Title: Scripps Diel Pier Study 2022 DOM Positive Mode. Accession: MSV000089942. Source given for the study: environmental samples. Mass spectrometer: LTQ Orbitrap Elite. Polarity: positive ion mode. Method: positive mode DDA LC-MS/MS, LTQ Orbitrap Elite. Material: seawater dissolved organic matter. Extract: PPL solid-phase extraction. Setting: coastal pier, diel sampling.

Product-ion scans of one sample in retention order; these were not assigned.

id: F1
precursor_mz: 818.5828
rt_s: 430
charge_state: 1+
MZ: [85.0163, 212.2366, 213.2406, 240.0325, 360.3105, 361.3114, 404.3352, 405.3362, 448.3614, 449.3658, 492.3868, 493.3914, 536.4141, 537.4170, 580.4396, 581.4438, 624.4692, 625.4771, 669.5004, 713.1739, 811.6202, 818.5804]
y: [65, 147, 121, 68, 610, 304, 713, 370, 999, 693, 904, 811, 797, 856, 519, 581, 223, 218, 119, 65, 67, 635]

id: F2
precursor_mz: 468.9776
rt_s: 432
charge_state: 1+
MZ: [169.0128, 174.0671, 175.0748, 176.0784, 186.0153, 300.9714, 324.0618, 326.9504, 342.0723, 468.9767]
y: [56, 116, 48, 6, 17, 10, 5, 11, 12, 999]

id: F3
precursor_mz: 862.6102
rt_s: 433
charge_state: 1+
MZ: [89.0592, 133.0858, 212.2368, 213.2405, 360.3096, 361.3127, 404.3357, 405.3386, 448.3619, 449.3652, 492.3880, 493.3911, 536.4141, 537.4175, 580.4401, 581.4438, 624.4657, 625.4692, 668.4939, 669.4968, 712.5199, 862.6064]
y: [90, 43, 140, 37, 499, 143, 577, 214, 999, 369, 897, 399, 972, 453, 617, 334, 455, 278, 161, 88, 61, 830]

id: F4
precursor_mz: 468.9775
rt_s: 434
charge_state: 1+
MZ: [169.0128, 174.0671, 175.0747, 186.0154, 300.9711, 324.0627, 326.9503, 342.0724, 468.9766]
y: [59, 123, 49, 18, 10, 6, 11, 11, 999]

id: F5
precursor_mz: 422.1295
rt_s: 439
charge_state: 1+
MZ: [78.0347, 86.0597, 92.0765, 98.0594, 107.0850, 123.1164, 138.0912, 149.1318, 252.1951, 336.0949, 380.1067, 390.2177, 422.1296]
y: [17, 33, 16, 27, 18, 24, 40, 51, 40, 17, 814, 230, 999]

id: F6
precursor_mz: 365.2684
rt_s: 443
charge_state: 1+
MZ: [347.2572, 348.2597, 365.2670]
y: [27, 7, 999]

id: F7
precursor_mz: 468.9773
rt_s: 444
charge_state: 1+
MZ: [169.0128, 174.0671, 175.0747, 176.0786, 186.0154, 300.9712, 324.0617, 326.9504, 342.0725, 468.9767]
y: [55, 117, 49, 6, 18, 10, 5, 11, 10, 999]

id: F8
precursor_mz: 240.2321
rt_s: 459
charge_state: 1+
MZ: [183.1741, 240.2318]
y: [10, 999]

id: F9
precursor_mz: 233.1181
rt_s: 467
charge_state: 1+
MZ: [173.0954, 201.0906, 209.0372, 218.1090, 221.0340, 233.1158]
y: [127, 185, 135, 131, 128, 999]

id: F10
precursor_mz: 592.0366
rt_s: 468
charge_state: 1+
MZ: [96.0802, 110.0959, 240.1140, 258.1247, 260.1219, 336.1718, 354.1376, 356.1344, 372.1479, 373.1521, 374.1450, 411.9822, 429.9901, 452.0734, 454.0712, 556.0647, 574.0261, 592.0348]
y: [42, 24, 35, 258, 38, 25, 66, 25, 999, 23, 428, 40, 45, 30, 73, 29, 77, 594]

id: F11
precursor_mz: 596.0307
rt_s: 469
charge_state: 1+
MZ: [96.0802, 110.0959, 204.1383, 258.1248, 259.1284, 260.1216, 261.1256, 356.1348, 372.1481, 373.1512, 374.1453, 375.1485, 376.1428, 377.1457, 413.9766, 431.9869, 454.0703, 455.0725, 456.0690, 577.0255, 578.0184, 596.0303]
y: [75, 38, 35, 181, 74, 197, 44, 59, 267, 268, 999, 432, 370, 56, 30, 38, 29, 30, 67, 46, 78, 594]

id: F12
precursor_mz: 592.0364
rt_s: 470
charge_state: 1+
MZ: [81.0695, 96.0801, 240.1151, 258.1247, 260.1208, 277.1444, 354.1373, 356.1372, 372.0839, 372.1478, 373.1498, 374.1451, 411.9846, 429.9915, 452.0754, 454.0702, 510.3383, 512.3557, 519.3122, 556.0729, 574.0247, 592.0352]
y: [52, 49, 42, 261, 49, 26, 73, 27, 25, 999, 56, 389, 29, 49, 36, 73, 63, 29, 56, 35, 84, 603]

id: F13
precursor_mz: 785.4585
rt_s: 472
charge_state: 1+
MZ: [60.9492, 74.0968, 197.2398, 222.9084, 224.9224, 372.9452, 376.8681, 481.2421, 508.9550, 547.6285, 572.5826, 594.0015, 636.2214, 671.4159, 689.4213, 707.4236, 708.4278, 725.4343, 726.4432, 767.4385, 768.4564, 785.4557]
y: [20, 19, 21, 19, 124, 19, 20, 21, 20, 21, 30, 21, 19, 34, 64, 194, 22, 546, 51, 112, 47, 999]

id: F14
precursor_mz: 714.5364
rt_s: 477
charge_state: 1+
MZ: [240.2685, 256.2622, 257.2676, 300.2888, 301.2923, 344.3149, 345.3179, 608.4708, 609.4721, 652.4958, 697.5319, 714.5340]
y: [24, 142, 27, 767, 87, 967, 152, 222, 53, 91, 37, 999]

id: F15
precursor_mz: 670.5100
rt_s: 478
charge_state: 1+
MZ: [256.2627, 257.2660, 300.2887, 301.2919, 344.3143, 345.3179, 388.3404, 389.3439, 432.3674, 476.3951, 477.3975, 520.4204, 521.4236, 538.3991, 564.4454, 565.4498, 608.4714, 609.4754, 652.4970, 653.5002, 654.5060, 670.5087]
y: [963, 411, 999, 379, 153, 80, 134, 85, 30, 33, 30, 77, 48, 26, 40, 41, 110, 115, 133, 173, 25, 967]

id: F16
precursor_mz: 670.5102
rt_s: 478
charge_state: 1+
MZ: [69.1002, 227.1365, 256.2642, 257.2665, 285.0812, 300.2921, 301.2957, 388.3401, 389.3436, 390.3517, 433.3740, 434.9152, 476.3958, 477.4023, 478.4069, 520.4246, 521.4258, 522.4262, 567.6487, 653.5011, 654.5115, 670.5098]
y: [179, 159, 305, 253, 177, 157, 234, 792, 999, 475, 397, 181, 158, 435, 261, 263, 542, 571, 155, 721, 454, 577]

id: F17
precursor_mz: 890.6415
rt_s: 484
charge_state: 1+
MZ: [52.9326, 89.0592, 240.2676, 388.3403, 389.3442, 432.3664, 433.3704, 476.3928, 477.3962, 520.4191, 521.4222, 564.4445, 565.4489, 608.4713, 609.4747, 652.4958, 653.4999, 696.5226, 697.5272, 740.5515, 741.5549, 890.6391]
y: [50, 55, 103, 479, 128, 381, 123, 999, 394, 613, 236, 593, 247, 336, 185, 361, 173, 95, 71, 59, 44, 766]

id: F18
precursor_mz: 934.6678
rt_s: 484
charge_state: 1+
MZ: [89.0592, 133.0855, 240.2678, 388.3408, 389.3433, 432.3670, 433.3697, 476.3927, 477.3960, 520.4189, 521.4221, 564.4448, 565.4472, 608.4712, 609.4736, 652.4964, 653.5015, 696.5236, 697.5276, 740.5504, 741.5597, 934.6640]
y: [61, 46, 148, 402, 138, 459, 138, 999, 367, 647, 309, 594, 244, 396, 227, 252, 163, 276, 181, 90, 45, 618]

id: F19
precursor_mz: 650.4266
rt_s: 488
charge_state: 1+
MZ: [70.0290, 81.9733, 111.0795, 123.1171, 142.0070, 155.1069, 157.9577, 197.1168, 211.1334, 255.9777, 280.1906, 291.7566, 298.2005, 304.2012, 336.2588, 452.5504, 528.7663, 550.3761, 614.4089, 632.4165, 633.2421, 650.4347]
y: [38, 40, 41, 40, 41, 49, 46, 64, 45, 42, 53, 43, 236, 45, 43, 47, 44, 95, 101, 243, 43, 999]

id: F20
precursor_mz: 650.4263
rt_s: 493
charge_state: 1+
MZ: [50.9627, 52.0150, 55.9531, 63.9614, 72.0079, 98.9200, 102.9011, 156.1311, 165.8978, 263.0079, 309.9392, 354.3444, 405.4929, 440.3841, 466.4561, 472.8963, 504.6937, 632.4242, 647.5555, 650.4268]
y: [43, 45, 55, 45, 50, 42, 46, 43, 41, 44, 49, 44, 65, 51, 45, 41, 49, 138, 50, 999]

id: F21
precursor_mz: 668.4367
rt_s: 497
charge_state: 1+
MZ: [88.0389, 111.0795, 121.1002, 155.1060, 175.1470, 185.1162, 193.1567, 211.1320, 211.1685, 280.1883, 296.2205, 298.2006, 314.2313, 337.1999, 356.2407, 376.2823, 606.4352, 614.4053, 624.4420, 632.4113, 650.4241, 668.4380]
y: [87, 55, 64, 122, 56, 44, 40, 53, 58, 75, 43, 306, 108, 71, 118, 62, 78, 40, 83, 125, 383, 999]

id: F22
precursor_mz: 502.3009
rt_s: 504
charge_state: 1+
MZ: [82.0651, 91.8666, 107.0856, 126.1433, 181.1979, 184.0735, 189.1292, 195.0177, 301.1424, 352.7809, 399.0822, 400.7919, 416.0514, 433.3425, 434.3525, 440.2825, 466.1736, 466.2270, 483.3737, 484.3120, 487.8740, 498.7744]
y: [782, 392, 500, 438, 450, 473, 680, 650, 477, 450, 403, 435, 441, 650, 472, 919, 493, 557, 999, 724, 489, 436]

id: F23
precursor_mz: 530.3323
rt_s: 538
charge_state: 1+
MZ: [69.0698, 97.0646, 99.0440, 105.0697, 107.0848, 115.0749, 121.1010, 123.0802, 125.0950, 132.0655, 135.0804, 151.1114, 152.0334, 185.2344, 270.2068, 332.0555, 354.1812, 432.3457, 454.2543, 494.1042, 512.2583, 528.0018]
y: [25, 32, 21, 34, 20, 21, 32, 43, 35, 40, 22, 20, 22, 21, 22, 38, 21, 999, 22, 31, 21, 34]

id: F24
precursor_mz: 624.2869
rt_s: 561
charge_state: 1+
MZ: [156.1016, 434.2624, 490.2897, 507.3050, 508.3002, 509.3022, 524.3124, 525.3160, 526.3109, 527.3134, 532.2382, 588.2659, 606.2771, 624.2870]
y: [52, 43, 62, 33, 200, 23, 23, 302, 999, 150, 31, 51, 126, 432]

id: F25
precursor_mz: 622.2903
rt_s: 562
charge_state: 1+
MZ: [156.1011, 432.2646, 488.2851, 506.3008, 507.3051, 524.2144, 524.2453, 524.3120, 525.3153, 604.2787, 605.2799, 622.2867]
y: [42, 23, 22, 123, 45, 28, 24, 999, 266, 59, 23, 320]

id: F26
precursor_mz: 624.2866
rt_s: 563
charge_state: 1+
MZ: [156.1060, 184.0774, 434.2632, 490.2878, 508.2997, 524.3140, 525.3152, 526.3105, 532.2392, 588.2616, 606.2764, 624.2851]
y: [27, 26, 39, 54, 191, 25, 88, 999, 26, 47, 135, 440]

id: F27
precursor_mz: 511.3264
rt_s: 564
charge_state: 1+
MZ: [81.0693, 95.0850, 105.0695, 107.0852, 109.1009, 121.0645, 121.1009, 133.1009, 135.0800, 145.1004, 149.0949, 151.1115, 159.1166, 163.1115, 165.0904, 175.1117, 185.1316, 187.1110, 193.1581, 203.1062, 493.2990, 511.3190]
y: [135, 197, 144, 234, 302, 138, 189, 205, 159, 169, 222, 189, 216, 176, 151, 136, 143, 148, 164, 160, 175, 999]

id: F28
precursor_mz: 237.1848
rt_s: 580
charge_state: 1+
MZ: [237.0704, 237.1291, 237.1496, 237.1845, 237.2274]
y: [121, 27, 14, 999, 5]

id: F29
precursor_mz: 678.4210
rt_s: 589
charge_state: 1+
MZ: [65.0672, 96.1019, 122.8850, 125.8893, 135.0807, 144.9226, 151.1122, 164.1002, 193.1235, 205.1225, 227.1437, 245.1545, 257.1394, 308.1858, 368.8811, 477.3169, 510.3727, 513.0817, 533.0309, 628.3336, 669.6688, 678.4272]
y: [169, 205, 192, 170, 320, 168, 186, 177, 304, 283, 208, 535, 353, 193, 182, 187, 191, 214, 220, 176, 182, 999]

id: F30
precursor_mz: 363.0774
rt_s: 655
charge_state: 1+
MZ: [89.0593, 303.2676, 331.2625, 348.0530, 363.0769]
y: [9, 14, 44, 6, 999]

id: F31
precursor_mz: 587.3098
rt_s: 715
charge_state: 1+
MZ: [51.9623, 72.9184, 73.9390, 85.9142, 236.0625, 250.1771, 298.0084, 347.2751, 355.6889, 372.4576, 419.1238, 465.7383, 469.8427, 475.1835, 531.2462, 570.6051]
y: [38, 39, 45, 38, 49, 98, 42, 42, 45, 44, 131, 49, 42, 981, 999, 44]

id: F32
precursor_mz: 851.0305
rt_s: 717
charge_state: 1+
MZ: [487.9604, 488.9576, 489.9641, 490.9524, 504.9662, 505.9682, 506.9677, 507.9685, 508.9675, 509.9753, 528.9835, 529.9830, 530.9858, 531.9839, 549.0168, 551.0182, 851.0276]
y: [26, 62, 26, 37, 51, 292, 999, 248, 816, 30, 68, 250, 69, 192, 20, 24, 552]

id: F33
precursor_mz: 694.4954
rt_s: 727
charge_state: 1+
MZ: [55.0294, 439.2021, 495.2639, 551.3264, 607.3886, 663.4538]
y: [45, 51, 874, 999, 399, 54]

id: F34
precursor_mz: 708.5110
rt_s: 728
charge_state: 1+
MZ: [55.0291, 65.9773, 84.8960, 167.8560, 169.8718, 171.8653, 226.1398, 275.8505, 348.1991, 359.1441, 374.7575, 439.2057, 495.2640, 498.3769, 534.7417, 551.3258, 604.5226, 607.3880, 663.4578]
y: [44, 21, 21, 23, 24, 21, 22, 21, 21, 21, 20, 57, 917, 22, 25, 999, 20, 414, 67]

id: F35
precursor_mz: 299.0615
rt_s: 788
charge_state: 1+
MZ: [53.9052, 67.0085, 112.9398, 125.8875, 162.9967, 192.0656, 196.1824, 201.1290, 226.9382, 268.8339, 282.2781]
y: [26, 30, 32, 31, 33, 29, 35, 31, 34, 38, 999]

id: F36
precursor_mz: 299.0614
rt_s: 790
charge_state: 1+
MZ: [85.9093, 105.9357, 144.9790, 162.9973, 167.9001, 197.8519, 224.2121, 260.9957, 269.2744, 282.2777]
y: [45, 51, 49, 79, 46, 57, 49, 48, 53, 999]

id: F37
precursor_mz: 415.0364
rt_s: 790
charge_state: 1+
MZ: [73.0464, 80.9071, 91.0569, 109.0675, 114.0729, 119.0849, 220.2350, 220.2587, 235.0147, 238.8255, 262.0547, 270.2218, 319.3741, 326.9686, 344.9750, 357.1480, 362.9852, 367.9912, 378.1748, 415.0328]
y: [31, 21, 516, 27, 193, 104, 27, 24, 20, 23, 25, 22, 21, 81, 999, 45, 117, 120, 21, 308]

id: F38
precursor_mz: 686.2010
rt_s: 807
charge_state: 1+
MZ: [91.0569, 114.0730, 149.0451, 167.0548, 225.0424, 227.0408, 239.0941, 240.0958, 241.0911, 285.0110, 299.0610, 300.0612, 301.0587, 355.0684, 356.0688, 357.0669, 359.0272, 360.0278, 361.0251, 375.0804, 420.9940, 431.0854]
y: [390, 141, 83, 398, 258, 85, 519, 143, 192, 87, 203, 118, 154, 232, 121, 275, 916, 582, 999, 79, 118, 143]

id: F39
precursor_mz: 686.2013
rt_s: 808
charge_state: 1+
MZ: [91.0568, 114.0728, 149.0444, 167.0548, 169.0515, 225.0422, 227.0407, 239.0940, 240.0944, 241.0910, 285.0088, 299.0605, 300.0614, 301.0586, 355.0675, 356.0683, 357.0668, 359.0270, 360.0277, 361.0246, 420.9936, 431.0858]
y: [384, 171, 86, 387, 69, 208, 82, 482, 145, 194, 70, 186, 71, 138, 224, 118, 276, 830, 430, 999, 81, 128]

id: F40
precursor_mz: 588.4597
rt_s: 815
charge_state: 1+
MZ: [94.8576, 255.2316, 266.2473, 269.2477, 283.2627, 348.2496, 536.6684, 588.4631]
y: [6, 11, 5, 8, 22, 210, 5, 999]

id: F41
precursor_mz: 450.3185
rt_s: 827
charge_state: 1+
MZ: [50.0352, 61.0109, 134.1777, 142.1073, 150.8096, 159.7966, 174.8734, 181.9279, 208.1654, 234.7536, 234.7747, 303.8247, 306.2336, 331.3827, 358.3068, 360.3225, 398.3359, 404.3130, 450.3174]
y: [45, 24, 30, 27, 29, 27, 29, 25, 27, 26, 24, 28, 30, 25, 208, 954, 30, 106, 999]

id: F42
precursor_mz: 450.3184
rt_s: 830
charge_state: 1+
MZ: [50.0350, 65.9847, 90.9281, 90.9378, 116.8519, 178.8658, 212.7639, 289.2535, 338.7728, 347.8791, 358.3061, 360.3222, 390.7413, 404.3164, 450.3174]
y: [44, 26, 42, 27, 29, 25, 30, 26, 26, 25, 226, 999, 27, 92, 731]

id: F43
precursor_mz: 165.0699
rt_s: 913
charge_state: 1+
MZ: [95.0490, 109.0648, 119.0494, 119.0850, 123.0439, 123.0801, 137.0593, 137.0951, 147.0443, 147.0798, 165.0694]
y: [7, 9, 5, 13, 7, 15, 19, 19, 7, 20, 999]

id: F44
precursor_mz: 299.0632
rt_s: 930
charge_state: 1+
MZ: [56.0830, 109.0274, 157.1007, 164.8409, 185.1300, 211.0730, 211.1128, 215.1057, 229.0857, 239.1076, 239.1436, 244.2279, 253.1231, 253.1599, 257.0801, 257.1185, 264.2198, 271.0976, 271.1333, 281.1199, 281.1542, 290.1276]
y: [323, 356, 364, 324, 347, 349, 681, 572, 411, 723, 515, 349, 999, 528, 498, 756, 323, 582, 786, 510, 667, 324]

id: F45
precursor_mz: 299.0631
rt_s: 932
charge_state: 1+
MZ: [59.0056, 60.9753, 95.0859, 102.1078, 102.8682, 104.9064, 122.0054, 127.0826, 225.0901, 239.1050, 251.7382, 252.9880, 253.1217, 253.1593, 255.1385, 257.1167, 271.1334, 281.1171, 281.1537]
y: [328, 333, 493, 403, 369, 405, 423, 433, 999, 756, 444, 428, 885, 851, 620, 466, 700, 505, 773]
